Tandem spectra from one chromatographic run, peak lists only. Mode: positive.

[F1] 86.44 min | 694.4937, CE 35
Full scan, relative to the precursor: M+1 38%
data = [(607.4058, 56), (663.4791, 999), (676.2783, 27)]

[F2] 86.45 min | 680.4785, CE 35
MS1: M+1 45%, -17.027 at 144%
data = [(296.7386, 64), (324.0685, 117), (343.8671, 74), (348.9840, 76), (370.3834, 72), (377.0796, 63), (414.3285, 74), (453.3480, 91), (463.3630, 102), (465.4525, 105), (466.2219, 105), (476.6928, 68), (486.5790, 65), (504.5414, 91), (527.4391, 66), (533.8514, 95), (553.6146, 74), (588.0227, 118), (598.8146, 63), (607.4639, 128), (621.6527, 64), (623.3537, 122), (635.4523, 76), (645.3439, 122), (663.3088, 999), (664.0453, 99), (664.9628, 75), (672.5347, 97)]

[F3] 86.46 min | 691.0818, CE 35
data = [(222.0763, 119), (339.1779, 151), (408.2979, 103), (414.4200, 143), (422.3725, 294), (430.2162, 151), (435.3231, 106), (479.4107, 113), (520.9872, 145), (533.1345, 192), (543.3618, 303), (560.7682, 211), (571.3647, 104), (587.0635, 132), (589.3901, 123), (606.4935, 308), (617.7356, 115), (623.5466, 105), (630.8509, 289), (631.7790, 219), (633.3858, 98), (644.7363, 133), (645.4484, 184), (660.8945, 201), (672.4349, 882), (673.5021, 999), (675.2642, 141), (682.1732, 132)]

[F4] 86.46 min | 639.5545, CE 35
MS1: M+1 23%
data = [(204.8783, 154), (217.1101, 71), (251.1958, 136), (253.0635, 72), (305.1809, 69), (307.3333, 99), (319.1951, 71), (337.3059, 86), (359.2352, 67), (369.1295, 339), (371.3781, 117), (387.0193, 200), (388.6850, 101), (389.4814, 564), (399.4261, 68), (406.3571, 176), (407.0613, 332), (411.4927, 72), (451.2537, 70), (493.6708, 189), (579.3806, 188), (593.4269, 148), (596.7198, 106), (603.2618, 202), (611.6452, 115), (620.4268, 226), (621.0901, 526), (621.7211, 999)]

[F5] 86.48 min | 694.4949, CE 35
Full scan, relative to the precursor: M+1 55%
data = [(607.3813, 68), (663.3840, 999)]

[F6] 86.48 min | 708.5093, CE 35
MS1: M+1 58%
data = [(607.3222, 206), (662.7458, 51), (663.3971, 999), (690.5079, 29)]

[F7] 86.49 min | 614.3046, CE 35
data = [(295.1127, 270), (309.1735, 150), (339.2716, 218), (357.0013, 136), (379.4533, 248), (399.1155, 186), (425.8789, 233), (429.1068, 164), (456.4478, 155), (481.2860, 151), (483.3925, 167), (494.1778, 291), (497.5865, 174), (509.9263, 155), (527.7549, 141), (529.4128, 145), (533.0355, 142), (539.5723, 232), (547.2552, 170), (553.5270, 523), (561.1943, 154), (568.3129, 255), (568.9135, 336), (577.7116, 231), (581.7018, 134), (595.3574, 885), (596.3724, 999), (609.2250, 338)]

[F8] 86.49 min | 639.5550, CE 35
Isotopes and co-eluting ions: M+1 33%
data = [(204.9934, 91), (231.2346, 77), (287.3335, 95), (311.1288, 146), (313.1326, 187), (337.2911, 157), (353.2673, 90), (369.3796, 112), (371.3508, 244), (375.2809, 79), (387.3399, 131), (389.2908, 579), (406.9980, 308), (438.5336, 76), (465.4753, 111), (509.2788, 101), (533.1954, 108), (568.3693, 79), (586.7158, 94), (597.4509, 114), (598.2057, 78), (611.6376, 205), (612.4340, 100), (616.3283, 114), (620.7780, 150), (621.5341, 999), (622.6472, 190), (631.0919, 139)]

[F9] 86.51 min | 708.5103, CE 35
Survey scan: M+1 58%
data = [(607.4627, 160), (663.3437, 999)]

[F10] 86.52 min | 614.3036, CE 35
data = [(211.1729, 178), (228.2319, 176), (291.2176, 238), (313.3299, 367), (335.3305, 247), (382.9868, 163), (385.3867, 252), (395.4322, 333), (425.4986, 295), (465.3093, 201), (469.4178, 259), (475.4644, 279), (509.6909, 506), (510.3568, 237), (523.7502, 173), (540.3153, 223), (553.3868, 237), (555.7516, 199), (560.3937, 229), (562.2486, 198), (567.6854, 709), (568.9523, 467), (577.4379, 306), (578.3428, 360), (592.9352, 174), (595.5279, 999), (596.3832, 688), (597.6804, 195)]

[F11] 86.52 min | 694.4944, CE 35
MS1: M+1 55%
data = [(607.5997, 63), (608.4306, 34), (663.3994, 999), (664.5127, 956), (676.7740, 23), (677.4714, 22)]

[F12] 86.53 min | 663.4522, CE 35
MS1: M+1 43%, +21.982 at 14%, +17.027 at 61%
data = [(496.3800, 70), (497.3220, 48), (551.3314, 110), (552.3333, 478), (553.4181, 438), (607.4997, 179), (608.3971, 972), (609.4426, 999), (619.6866, 23), (646.8214, 46), (647.5136, 77)]

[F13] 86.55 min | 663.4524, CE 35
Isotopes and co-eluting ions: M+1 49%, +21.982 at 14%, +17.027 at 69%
data = [(495.3883, 59), (551.3002, 520), (607.4092, 999)]

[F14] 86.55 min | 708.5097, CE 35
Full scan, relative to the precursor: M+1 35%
data = [(607.3734, 137), (663.4359, 999), (690.8654, 34)]

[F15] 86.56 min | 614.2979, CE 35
data = [(303.1071, 101), (311.2712, 90), (313.3166, 123), (341.1556, 89), (365.3193, 90), (396.4147, 159), (407.1688, 129), (448.9872, 168), (453.3479, 112), (465.1632, 105), (471.4219, 105), (483.3655, 106), (492.1219, 186), (499.1215, 83), (514.3442, 83), (533.4205, 87), (539.2545, 163), (553.4637, 237), (555.6566, 223), (568.2890, 100), (569.4670, 218), (571.4429, 117), (573.2830, 198), (578.0490, 231), (587.0043, 82), (595.5670, 999), (596.6205, 468), (597.3330, 349)]

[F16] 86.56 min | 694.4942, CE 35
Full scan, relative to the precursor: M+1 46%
data = [(607.6224, 59), (608.4849, 59), (663.3784, 667), (664.4393, 999), (677.0785, 42), (677.8522, 23)]

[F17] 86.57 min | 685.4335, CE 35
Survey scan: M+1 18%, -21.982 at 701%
data = [(224.9200, 508), (336.1707, 235), (365.0714, 260), (376.8375, 291), (403.3228, 306), (415.4564, 259), (423.2938, 250), (443.2256, 250), (460.9250, 247), (466.1755, 277), (521.5942, 368), (542.2337, 322), (554.5882, 260), (573.1064, 233), (610.8645, 519), (611.8084, 353), (613.4533, 271), (625.6470, 995), (626.5617, 281), (639.3552, 999), (647.4339, 256), (649.5117, 408), (650.6339, 265), (651.3565, 232), (662.2408, 252), (666.6000, 376), (667.4542, 938), (668.6548, 540)]

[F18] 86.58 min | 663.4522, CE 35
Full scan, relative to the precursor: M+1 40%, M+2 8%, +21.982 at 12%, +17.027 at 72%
data = [(495.3663, 59), (551.3157, 519), (607.3796, 999)]

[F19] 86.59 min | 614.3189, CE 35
data = [(210.2664, 67), (277.3331, 73), (288.9924, 92), (336.3913, 103), (357.2166, 76), (376.4535, 87), (385.3682, 79), (396.4550, 215), (412.4763, 121), (421.3978, 84), (442.3164, 78), (468.2347, 166), (473.4730, 75), (509.2796, 328), (515.3696, 91), (518.8794, 132), (539.4152, 135), (549.8594, 67), (554.5340, 83), (555.4804, 165), (568.4865, 443), (569.5804, 116), (570.7856, 65), (593.7172, 90), (595.2586, 682), (596.4830, 999), (597.4410, 318), (608.3037, 88)]

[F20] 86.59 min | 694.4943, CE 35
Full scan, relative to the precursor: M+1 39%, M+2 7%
data = [(607.3438, 30), (608.4250, 87), (662.9062, 85), (663.6313, 766), (664.5034, 999), (677.4576, 47)]

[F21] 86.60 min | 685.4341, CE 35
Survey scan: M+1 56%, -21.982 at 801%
data = [(370.9084, 293), (380.4536, 252), (389.3271, 244), (415.3607, 306), (430.0470, 266), (437.1006, 336), (455.3693, 315), (467.7836, 305), (474.2230, 600), (484.4275, 351), (496.6925, 312), (498.8209, 364), (513.3936, 400), (516.7087, 242), (550.9837, 227), (559.3853, 495), (579.4579, 456), (580.7828, 278), (625.7029, 537), (630.7298, 273), (639.0123, 633), (643.3657, 460), (649.6900, 961), (650.6238, 420), (655.2816, 606), (664.1283, 426), (667.0152, 999), (667.6707, 983)]

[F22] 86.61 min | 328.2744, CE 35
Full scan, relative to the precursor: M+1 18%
data = [(95.0335, 20), (129.0688, 56), (130.1653, 28), (143.1160, 37), (155.0476, 39), (156.0386, 29), (172.1018, 20), (199.1741, 21), (213.1035, 49), (214.1362, 39), (227.2718, 34), (228.2187, 40), (249.2097, 52), (250.2072, 68), (268.2546, 22), (282.0360, 88), (292.3491, 51), (309.2496, 273), (310.2673, 999)]

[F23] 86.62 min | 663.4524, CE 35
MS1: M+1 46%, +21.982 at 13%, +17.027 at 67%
data = [(495.3649, 64), (551.3141, 505), (607.3555, 999)]

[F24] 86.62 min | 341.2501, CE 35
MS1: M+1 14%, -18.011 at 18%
data = [(121.0721, 52), (135.1229, 67), (149.0480, 23), (157.0798, 22), (245.2449, 44), (247.2387, 77), (305.2927, 49), (323.2672, 999)]

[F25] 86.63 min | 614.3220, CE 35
data = [(223.1980, 86), (239.2839, 101), (267.1704, 111), (325.3094, 72), (331.1073, 94), (393.3969, 96), (398.8989, 212), (412.3953, 89), (422.0115, 85), (433.2734, 68), (457.4959, 78), (465.3857, 104), (467.2216, 69), (509.5988, 106), (533.5243, 70), (537.1859, 95), (539.6152, 107), (547.7562, 138), (553.3140, 108), (554.5724, 121), (555.2502, 94), (567.4293, 401), (568.3592, 175), (569.1413, 152), (578.3844, 121), (589.8078, 120), (595.6606, 999), (596.4777, 562)]

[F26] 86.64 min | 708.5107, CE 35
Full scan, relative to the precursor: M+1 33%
data = [(607.4274, 147), (608.5438, 143), (663.3798, 999), (664.4183, 889), (691.5220, 50)]

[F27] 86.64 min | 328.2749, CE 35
data = [(129.0732, 38), (143.0683, 22), (144.0918, 20), (155.1209, 20), (213.0863, 29), (214.1578, 44), (228.0626, 46), (249.2477, 49), (250.1664, 53), (286.8068, 37), (291.3158, 23), (292.3541, 37), (309.2101, 205), (310.2548, 999)]

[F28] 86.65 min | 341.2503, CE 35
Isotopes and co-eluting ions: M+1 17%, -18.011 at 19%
data = [(109.0797, 22), (121.0883, 63), (135.0420, 51), (149.1423, 29), (173.1016, 26), (187.0772, 21), (245.2345, 58), (247.2802, 95), (299.2878, 23), (305.2708, 36), (323.2368, 999)]

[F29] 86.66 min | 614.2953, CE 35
data = [(247.1532, 100), (253.1051, 172), (311.3054, 277), (409.4525, 210), (483.0115, 210), (503.5163, 98), (511.1019, 105), (519.7649, 121), (520.9879, 130), (523.2888, 105), (535.4871, 137), (538.7198, 145), (541.9985, 171), (553.6459, 312), (554.6924, 104), (559.5833, 102), (565.3563, 152), (567.5893, 155), (568.7040, 133), (569.5045, 253), (572.4236, 175), (573.1857, 128), (578.2676, 195), (587.1552, 102), (593.1306, 128), (595.4735, 885), (596.2611, 999), (596.9470, 527)]

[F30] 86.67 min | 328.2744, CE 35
data = [(111.1378, 23), (128.9777, 46), (144.1123, 47), (155.0983, 33), (213.0606, 35), (214.1335, 44), (228.1194, 52), (249.1669, 56), (282.3076, 53), (287.1105, 25), (297.2789, 20), (300.2654, 22), (309.3553, 217), (310.2346, 999), (311.2133, 21)]

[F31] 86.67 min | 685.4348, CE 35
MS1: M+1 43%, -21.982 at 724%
data = [(287.1835, 76), (291.0957, 55), (299.2076, 77), (341.0325, 44), (362.2886, 50), (390.4582, 45), (398.2422, 66), (407.3169, 150), (425.2164, 43), (464.4735, 46), (517.3960, 55), (549.4436, 46), (557.3369, 70), (575.7375, 76), (597.5359, 93), (610.5563, 106), (620.9511, 90), (622.6123, 114), (625.5339, 43), (644.3963, 62), (649.2273, 207), (653.3152, 53), (655.1461, 54), (666.8016, 363), (667.5029, 999), (668.6168, 123), (675.8961, 82), (677.7020, 88)]

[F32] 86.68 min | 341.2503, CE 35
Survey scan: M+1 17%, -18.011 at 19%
data = [(247.1888, 44), (249.2763, 24), (301.1337, 27), (315.3441, 26), (324.3372, 216), (325.2793, 999)]

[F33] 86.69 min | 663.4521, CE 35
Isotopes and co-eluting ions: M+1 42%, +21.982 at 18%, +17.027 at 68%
data = [(495.3714, 42), (496.3586, 27), (551.2994, 439), (552.3461, 249), (607.3704, 999), (608.3807, 501)]

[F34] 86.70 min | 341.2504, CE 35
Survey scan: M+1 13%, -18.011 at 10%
data = [(121.0299, 43), (135.0401, 54), (149.1545, 23), (173.1027, 31), (187.1071, 26), (245.1104, 42), (247.1838, 106), (299.2166, 28), (305.3358, 39), (323.2544, 999)]

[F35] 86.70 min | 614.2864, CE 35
data = [(205.9362, 88), (251.0715, 101), (378.2240, 93), (385.2202, 128), (389.0078, 75), (397.3428, 90), (399.2181, 93), (411.2826, 73), (422.8291, 115), (425.1437, 108), (428.2648, 84), (452.5215, 159), (465.1790, 172), (468.3259, 69), (469.2683, 85), (481.7125, 81), (547.1415, 208), (549.5753, 88), (566.0488, 76), (567.8151, 341), (568.5762, 70), (582.6769, 104), (585.3581, 358), (587.3315, 106), (591.0610, 189), (595.4700, 999), (596.5214, 833), (597.5317, 193)]

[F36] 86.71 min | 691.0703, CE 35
data = [(347.2997, 173), (349.2184, 166), (383.2855, 106), (388.4260, 202), (389.2188, 221), (392.1124, 169), (430.4427, 103), (433.6893, 140), (434.4144, 109), (447.3441, 216), (472.4150, 209), (487.8286, 206), (491.3596, 98), (516.3746, 152), (551.2952, 121), (605.4814, 129), (627.6715, 212), (631.3502, 210), (633.4249, 180), (639.2381, 111), (645.5602, 195), (647.0910, 161), (654.2228, 327), (655.5656, 341), (659.0389, 242), (663.2735, 123), (672.6164, 780), (673.5515, 999)]

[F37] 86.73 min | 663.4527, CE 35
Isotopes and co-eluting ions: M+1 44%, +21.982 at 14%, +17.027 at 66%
data = [(495.3622, 36), (496.3370, 37), (551.3024, 433), (552.4092, 330), (607.3627, 999), (608.3871, 715)]

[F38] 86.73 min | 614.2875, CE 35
data = [(341.7541, 99), (352.0421, 167), (353.3023, 122), (367.2357, 131), (407.4412, 137), (411.4152, 174), (444.2354, 127), (446.3522, 117), (481.4778, 146), (494.1406, 135), (512.2445, 148), (526.6390, 125), (527.4268, 98), (533.3668, 152), (539.3526, 116), (551.0604, 113), (554.5209, 209), (555.7192, 104), (558.7817, 112), (567.6411, 548), (568.4752, 189), (570.0523, 121), (570.7758, 97), (581.6408, 248), (592.7569, 114), (595.4665, 683), (596.3676, 999), (597.3911, 357)]

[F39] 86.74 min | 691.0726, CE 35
data = [(250.2823, 82), (256.2509, 118), (264.2981, 202), (392.6871, 78), (397.3493, 99), (416.1326, 84), (439.1200, 84), (447.2278, 244), (472.7719, 159), (497.1042, 177), (518.5004, 203), (534.1285, 134), (551.1614, 194), (581.3538, 104), (615.1135, 156), (630.3259, 86), (631.5622, 83), (633.6904, 319), (641.7123, 171), (645.7791, 185), (646.8008, 136), (654.3341, 223), (655.3592, 161), (659.2939, 88), (662.4597, 78), (667.4993, 148), (672.3372, 605), (673.3371, 999)]

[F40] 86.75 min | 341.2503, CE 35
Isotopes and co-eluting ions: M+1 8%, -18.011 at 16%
data = [(109.0348, 42), (121.0385, 21), (122.9995, 23), (135.0466, 22), (136.9801, 21), (247.2335, 28), (249.0203, 33), (301.3682, 35), (307.3388, 48), (315.2154, 35), (324.3366, 259), (325.2837, 999)]

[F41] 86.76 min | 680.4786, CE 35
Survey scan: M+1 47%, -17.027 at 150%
data = [(328.0336, 64), (344.1851, 66), (382.7926, 114), (427.0165, 65), (440.4764, 57), (442.9106, 87), (453.5225, 92), (454.5052, 78), (461.5248, 106), (478.4806, 80), (495.4237, 106), (511.5176, 67), (548.7313, 123), (566.1710, 138), (568.3658, 69), (591.0656, 105), (592.5229, 63), (602.1299, 78), (606.6848, 318), (619.5949, 73), (634.2218, 85), (644.2128, 73), (650.4896, 239), (652.7917, 67), (661.7592, 411), (662.4742, 999), (663.2433, 120), (663.8678, 117)]

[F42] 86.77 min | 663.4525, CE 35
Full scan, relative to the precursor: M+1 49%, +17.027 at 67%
data = [(495.3536, 47), (496.4025, 37), (551.3593, 463), (552.3873, 270), (607.3740, 999), (608.4872, 644)]

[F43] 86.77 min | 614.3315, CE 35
data = [(310.3468, 119), (329.2172, 118), (348.9517, 133), (366.8752, 95), (385.3478, 110), (409.2115, 110), (426.2016, 152), (435.1714, 119), (449.3455, 108), (469.4739, 186), (526.7628, 180), (550.4950, 148), (553.5339, 283), (554.7582, 275), (555.7794, 100), (567.4594, 330), (568.3330, 224), (569.4842, 173), (572.8732, 180), (574.0421, 130), (577.6904, 144), (579.0441, 116), (583.9330, 126), (590.8635, 199), (595.4541, 999), (596.2390, 673), (597.1526, 440), (597.8522, 127)]

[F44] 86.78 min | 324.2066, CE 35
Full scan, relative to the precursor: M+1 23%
data = [(212.1151, 30), (268.1552, 999)]

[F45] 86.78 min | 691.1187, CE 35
data = [(354.2849, 88), (385.1964, 128), (486.2446, 118), (489.2932, 93), (511.9587, 148), (521.4657, 104), (535.4235, 114), (573.7228, 88), (575.4902, 138), (592.1230, 132), (594.6010, 109), (617.2755, 113), (627.4246, 231), (629.6960, 193), (631.4878, 88), (634.8505, 119), (643.0523, 134), (645.5127, 76), (646.5558, 278), (659.2476, 121), (660.0342, 83), (661.3411, 167), (662.6242, 83), (665.2196, 105), (672.4222, 704), (673.4362, 999), (674.6388, 191), (678.4842, 94)]

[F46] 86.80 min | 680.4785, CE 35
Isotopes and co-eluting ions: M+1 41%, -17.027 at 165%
data = [(279.9798, 94), (324.3064, 118), (332.1049, 70), (335.3477, 78), (406.1791, 184), (426.1968, 87), (453.4965, 123), (491.3871, 81), (508.3124, 93), (542.4329, 120), (559.4512, 150), (563.6389, 77), (575.0856, 150), (586.0486, 97), (590.3900, 66), (619.3956, 101), (620.6884, 148), (622.6091, 75), (629.9486, 63), (631.5146, 96), (643.9285, 108), (644.8273, 102), (646.1753, 76), (650.5087, 86), (657.2999, 125), (661.5941, 231), (662.3234, 999), (663.1774, 158)]

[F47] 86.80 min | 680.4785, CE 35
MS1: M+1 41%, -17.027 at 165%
data = [(347.3976, 135), (353.2870, 120), (413.2263, 136), (414.1650, 143), (425.4939, 138), (517.3540, 126), (520.5319, 108), (527.4193, 121), (551.1998, 225), (567.3161, 131), (577.4713, 124), (581.5170, 183), (607.6733, 117), (608.5629, 105), (617.1873, 138), (620.8059, 164), (622.0221, 104), (622.6414, 132), (623.4899, 109), (635.3027, 135), (636.0997, 112), (640.0469, 196), (645.1183, 188), (645.7444, 161), (646.7476, 113), (662.4977, 135), (663.4357, 999), (664.2862, 182)]

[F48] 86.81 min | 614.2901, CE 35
data = [(238.9320, 164), (250.1171, 155), (263.1133, 149), (311.3462, 478), (369.2053, 172), (380.3528, 222), (423.3425, 396), (453.3420, 306), (477.8574, 214), (493.5385, 152), (506.0109, 214), (509.2907, 152), (525.0106, 434), (528.4891, 451), (547.4921, 246), (555.3569, 584), (564.4538, 296), (567.5612, 508), (568.3323, 373), (569.6984, 393), (578.4269, 213), (590.6068, 260), (595.3826, 398), (596.2203, 999), (596.9374, 466), (597.5820, 179), (602.3192, 243), (605.5765, 524)]

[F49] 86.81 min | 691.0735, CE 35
data = [(345.2985, 171), (412.4798, 177), (424.2277, 218), (437.5046, 236), (524.6235, 192), (527.3945, 284), (531.0087, 450), (558.0250, 478), (574.2401, 213), (577.3655, 242), (580.4735, 158), (591.1714, 164), (602.2197, 220), (608.1464, 235), (609.3974, 200), (615.5618, 156), (623.5038, 255), (627.1870, 286), (630.7970, 649), (632.3505, 238), (644.8671, 174), (647.6251, 390), (650.1602, 194), (655.2715, 643), (658.4544, 252), (667.9659, 299), (672.4952, 721), (673.4106, 999)]

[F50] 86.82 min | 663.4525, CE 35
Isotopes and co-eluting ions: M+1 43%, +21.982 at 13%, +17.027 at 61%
data = [(495.3962, 23), (496.3056, 45), (497.3910, 63), (551.4573, 154), (552.4046, 389), (553.4301, 336), (607.6578, 160), (608.4163, 999), (609.4854, 822), (646.5997, 38), (647.4753, 79), (648.5103, 23)]

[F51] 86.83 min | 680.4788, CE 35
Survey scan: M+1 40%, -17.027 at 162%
data = [(293.3390, 98), (312.9277, 78), (371.3135, 106), (392.1442, 218), (404.3522, 129), (410.4253, 255), (484.3112, 101), (494.2555, 77), (504.0986, 98), (554.6570, 83), (557.0246, 91), (559.2409, 81), (568.7067, 116), (592.1630, 106), (593.8932, 220), (605.4815, 105), (621.6497, 103), (622.5135, 142), (623.8963, 145), (626.2281, 101), (630.4726, 88), (634.0422, 283), (634.9296, 137), (648.1335, 175), (650.5956, 128), (661.7902, 999), (662.6130, 859), (663.5008, 85)]

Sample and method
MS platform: LTQ-FT (Thermo Fisher Scientific)
Run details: blank injection
Title: LC-MS analysis of parsley
